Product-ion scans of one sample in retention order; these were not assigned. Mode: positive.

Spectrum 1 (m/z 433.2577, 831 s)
**dominant (over 50%)** 433.2558
**minor (5 to 20%)** 96.9212; 100.0460; 115.0705; 118.0891; 123.0421; 124.9986; 125.0751; 140.9806; 155.0122; 171.1024; 184.0682; 199.0226; 211.1665; 239.9934; 284.7904; 290.1032; 363.1548; 416.1374; 424.7967; 427.2964; 431.2938

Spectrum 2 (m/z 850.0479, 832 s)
**dominant (over 50%)** 808.0045
**minor (5 to 20%)** 184.0746; 675.9847; 809.0070; 850.0407
**trace (up to 5%)** 319.9325

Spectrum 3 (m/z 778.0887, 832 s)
**dominant (over 50%)** 184.0733; 693.9894
**minor (5 to 20%)** 105.0748; 146.9793; 162.9095; 181.0126; 185.0720; 215.9723; 281.0417; 297.0824; 335.9412; 355.0725; 361.2700; 371.1143; 385.2680; 445.1131; 652.0937; 695.0062; 736.0385; 737.0484; 774.5614; 774.6681

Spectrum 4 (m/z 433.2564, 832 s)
**dominant (over 50%)** 433.2585
**minor (5 to 20%)** 91.0567; 93.0727; 131.0006; 137.0907; 151.0729; 152.9970; 154.9342; 166.0635; 177.1008; 184.8951; 194.1166; 197.0741; 204.0605; 205.0844; 262.8945; 317.7322; 319.1223; 333.9239; 352.1361; 390.3333; 406.2778

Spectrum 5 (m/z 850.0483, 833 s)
**dominant (over 50%)** 808.0002
**minor (5 to 20%)** 184.0684; 245.9357; 319.9320; 675.9825; 809.0020; 850.0468
**trace (up to 5%)** 431.9588; 583.9691; 810.0237

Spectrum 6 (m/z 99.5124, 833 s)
**dominant (over 50%)** 97.0093
**major (20 to 50%)** 88.0055; 98.0065
**minor (5 to 20%)** 78.9983; 79.9969; 83.9953; 89.0031; 92.9532; 97.0719

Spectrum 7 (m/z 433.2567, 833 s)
**dominant (over 50%)** 433.2534
**minor (5 to 20%)** 80.9449; 101.0600; 122.9255; 123.0416; 128.0766; 133.0889; 157.0117; 184.0763; 191.1180; 204.8632; 209.0781; 211.1012; 252.0939; 263.1324; 285.1231; 291.1154; 315.1105; 375.2458; 375.3239; 379.7812; 426.3004

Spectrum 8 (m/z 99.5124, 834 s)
**dominant (over 50%)** 88.0050; 97.0091
**minor (5 to 20%)** 79.9795; 89.0005; 98.0113
**trace (up to 5%)** 79.9975; 96.9576

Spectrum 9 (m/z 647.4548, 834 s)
**dominant (over 50%)** 264.2690; 647.4568
**major (20 to 50%)** 632.6452
**minor (5 to 20%)** 127.0338; 147.1179; 236.0584; 251.1612; 252.2658; 264.8555; 265.2710; 283.0800; 291.1145; 315.1412; 347.1770; 359.2095; 400.7523; 441.2871; 442.2992; 451.3187; 587.5596; 630.4916; 633.6445

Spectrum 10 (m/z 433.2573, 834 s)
**dominant (over 50%)** 433.2526
**minor (5 to 20%)** 90.9771; 115.9604; 125.0942; 141.9957; 172.9448; 184.0770; 190.9107; 209.0815; 216.8835; 222.8521; 229.1458; 261.1115; 265.0084; 290.0304; 331.1569; 341.2134; 367.8108; 387.8542; 426.2918; 430.9845; 431.2348

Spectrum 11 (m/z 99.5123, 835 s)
**dominant (over 50%)** 97.0098
**major (20 to 50%)** 88.0040
**minor (5 to 20%)** 78.9989; 89.0012; 98.0041
**trace (up to 5%)** 96.9839

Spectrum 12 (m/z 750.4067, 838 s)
**dominant (over 50%)** 709.3817
**major (20 to 50%)** 710.3831; 711.3824; 712.3829
**minor (5 to 20%)** 184.0741; 219.0930; 331.1450; 693.3535; 694.3505; 695.3466; 713.3832

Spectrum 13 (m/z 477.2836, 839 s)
**dominant (over 50%)** 477.2814
**minor (5 to 20%)** 80.9464; 475.2608; 475.4028
**trace (up to 5%)** 81.0392; 82.9366; 100.0496; 140.8990; 153.0201; 171.0157; 191.0566; 205.0827; 221.0788; 243.1242; 252.8060; 269.1368; 276.8097; 307.1068; 316.8465; 363.1633; 401.2229; 405.2018

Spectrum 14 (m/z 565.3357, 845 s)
**dominant (over 50%)** 565.3337
**major (20 to 50%)** 310.3123
**minor (5 to 20%)** 282.2821
**trace (up to 5%)** 123.0416; 190.9058; 200.9957; 223.0917; 227.1285; 228.0882; 281.2939; 283.2877; 299.3079; 311.3108; 327.3433; 336.1501; 359.1764; 378.7047; 397.8319; 522.1891; 562.3796; 562.7505; 563.5341

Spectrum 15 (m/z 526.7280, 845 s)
**dominant (over 50%)** 190.9016
**major (20 to 50%)** 115.9662; 399.1074
**minor (5 to 20%)** 123.0436; 123.0769; 123.1061; 128.9595; 139.0725; 153.9845; 179.0682; 195.1422; 208.9068; 240.2330; 261.1351; 272.1364; 279.1196; 301.0609; 325.1627; 347.2564; 437.1722; 450.2076; 524.3046

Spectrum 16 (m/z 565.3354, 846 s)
**dominant (over 50%)** 565.3345
**minor (5 to 20%)** 282.2764; 310.3079
**trace (up to 5%)** 95.0785; 97.0675; 108.0504; 141.0579; 183.0306; 201.8668; 202.8622; 281.2860; 299.3156; 309.3220; 311.3152; 323.1316; 327.3346; 342.7772; 360.2691; 440.9076; 441.0952; 493.2467; 518.0313

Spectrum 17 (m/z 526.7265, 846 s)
**dominant (over 50%)** 190.9035
**major (20 to 50%)** 193.0888; 208.9093
**minor (5 to 20%)** 84.9358; 85.0308; 99.0667; 155.1006; 184.8880; 191.9093; 203.0523; 210.9907; 226.1147; 244.0618; 256.0092; 267.1171; 268.1244; 279.1151; 300.0618; 302.8714; 311.3097; 393.2286; 525.1514

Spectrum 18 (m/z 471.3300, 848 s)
**dominant (over 50%)** 190.9023
**major (20 to 50%)** 80.9480; 123.0247; 133.9751; 137.0934; 146.0760; 151.0674; 165.1552; 167.0966; 172.9880; 181.0802; 188.9218; 191.0716; 191.8973; 222.0850; 239.1219; 274.8202; 297.1451; 298.9061; 306.8273; 357.1198; 377.9541

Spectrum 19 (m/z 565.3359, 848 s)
**dominant (over 50%)** 565.3333
**minor (5 to 20%)** 282.2813; 310.3109; 327.3356
**trace (up to 5%)** 81.0715; 163.0729; 177.1323; 184.0753; 190.8981; 199.0593; 214.8903; 227.0547; 281.3084; 283.2820; 299.3053; 309.3223; 311.3187; 321.2047; 328.3403; 439.2730; 448.4873; 529.2129

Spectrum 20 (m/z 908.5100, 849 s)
**dominant (over 50%)** 305.9797
**major (20 to 50%)** 306.9753; 908.5072
**minor (5 to 20%)** 80.9504; 104.1117; 146.9794; 182.0869; 184.0811; 197.0827; 208.9054; 223.0968; 235.0957; 246.9098; 247.2252; 251.0915; 283.0197; 286.9821; 445.1169; 506.4196; 641.0302; 741.4468; 906.5156

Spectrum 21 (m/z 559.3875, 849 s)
**dominant (over 50%)** 559.3829
**major (20 to 50%)** 123.0414; 227.0926; 557.2975; 557.5078
**minor (5 to 20%)** 87.0452; 99.0784; 155.0569; 225.1124; 233.0275; 261.8958; 280.1608; 293.0805; 335.2369; 341.8097; 342.7621; 404.2355; 415.8230; 426.9771; 509.5092; 515.3346; 541.0338

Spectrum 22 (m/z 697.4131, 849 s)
**dominant (over 50%)** 697.4128
**trace (up to 5%)** 147.0562; 151.0382; 184.0704; 255.1210; 268.1585; 271.1451; 287.1435; 294.8175; 299.0558; 311.1339; 312.8969; 317.2785; 321.2033; 330.8284; 355.0439; 359.1743; 402.6881; 403.2015; 563.2950; 611.6693; 695.3266

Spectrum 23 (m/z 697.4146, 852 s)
**dominant (over 50%)** 697.4091
**minor (5 to 20%)** 190.9007; 285.1317
**trace (up to 5%)** 90.9794; 155.0338; 157.0896; 177.0109; 183.0757; 184.0705; 188.9069; 212.9856; 221.1409; 301.1581; 309.1601; 312.9926; 329.1523; 358.1535; 358.9343; 375.0379; 411.4407; 458.0818; 512.0898

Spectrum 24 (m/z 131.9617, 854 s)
**dominant (over 50%)** 86.0966; 97.0084; 121.9672
**major (20 to 50%)** 87.9995; 88.9992; 92.0085; 98.0084; 106.0154; 111.0214; 115.9673
**minor (5 to 20%)** 123.9655

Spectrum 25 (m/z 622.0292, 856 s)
**dominant (over 50%)** 622.0267
**minor (5 to 20%)** 190.9008; 236.2391; 248.9167; 264.2702; 393.9729; 477.9973; 540.0098; 604.6033
**trace (up to 5%)** 81.0703; 206.9710; 245.9342; 247.9358; 272.9348; 274.9329; 289.9453; 290.9253; 311.9425; 457.9842; 541.0267; 558.0181; 619.4084

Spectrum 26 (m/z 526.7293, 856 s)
**dominant (over 50%)** 190.9017
**major (20 to 50%)** 191.0305; 208.9106
**minor (5 to 20%)** 80.9468; 93.0310; 95.0852; 132.1019; 133.0909; 140.1573; 183.0591; 189.0078; 212.0958; 233.9272; 267.0986; 267.1316; 285.1334; 288.8015; 337.1615; 467.2088; 468.2119; 485.8402; 524.3117

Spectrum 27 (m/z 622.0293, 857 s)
**dominant (over 50%)** 622.0295
**major (20 to 50%)** 264.2666
**minor (5 to 20%)** 190.9017; 455.9843; 540.0062; 604.6024; 605.6085; 619.4003
**trace (up to 5%)** 201.9635; 204.9780; 227.9265; 246.9179; 265.2662; 282.8174; 285.9527; 289.9419; 311.9443; 349.9555; 453.9203; 457.1867; 475.9980; 558.0232

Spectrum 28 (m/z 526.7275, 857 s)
**dominant (over 50%)** 190.9037; 208.9117
**major (20 to 50%)** 82.9449; 209.9082; 323.1500; 524.2815
**minor (5 to 20%)** 106.9649; 112.0515; 123.0422; 152.0533; 191.0428; 196.8653; 214.1621; 225.0436; 277.1344; 296.9591; 338.2233; 393.1908; 395.3333; 398.6874; 480.2557; 525.2095

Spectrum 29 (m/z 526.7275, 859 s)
**dominant (over 50%)** 190.9025
**minor (5 to 20%)** 82.9437; 93.0750; 115.9624; 157.0793; 165.0570; 170.1959; 184.0726; 184.8906; 189.0073; 190.8264; 197.1040; 208.9143; 253.1045; 267.1286; 309.1696; 418.9456; 445.0341; 465.2975; 504.0188; 508.9819; 524.2527

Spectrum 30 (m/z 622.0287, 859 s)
**dominant (over 50%)** 622.0321
**major (20 to 50%)** 264.2709
**minor (5 to 20%)** 190.9046; 236.2402; 247.9339; 265.2720; 540.0071; 558.0319; 604.6079; 605.5942; 619.3642
**trace (up to 5%)** 267.9416; 287.9467; 311.9542; 391.9746; 415.9707; 475.9921; 476.9977; 477.9878; 606.6154; 619.4012; 620.4082

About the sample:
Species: Homo sapiens
Instrument: maXis 4G
Preparation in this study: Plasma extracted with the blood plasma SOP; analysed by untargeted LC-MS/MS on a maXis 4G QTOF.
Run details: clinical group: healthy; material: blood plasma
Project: Nobel twin study blood plasma
Keywords: blood, serum, twins, NAFLD, Cirrhosis
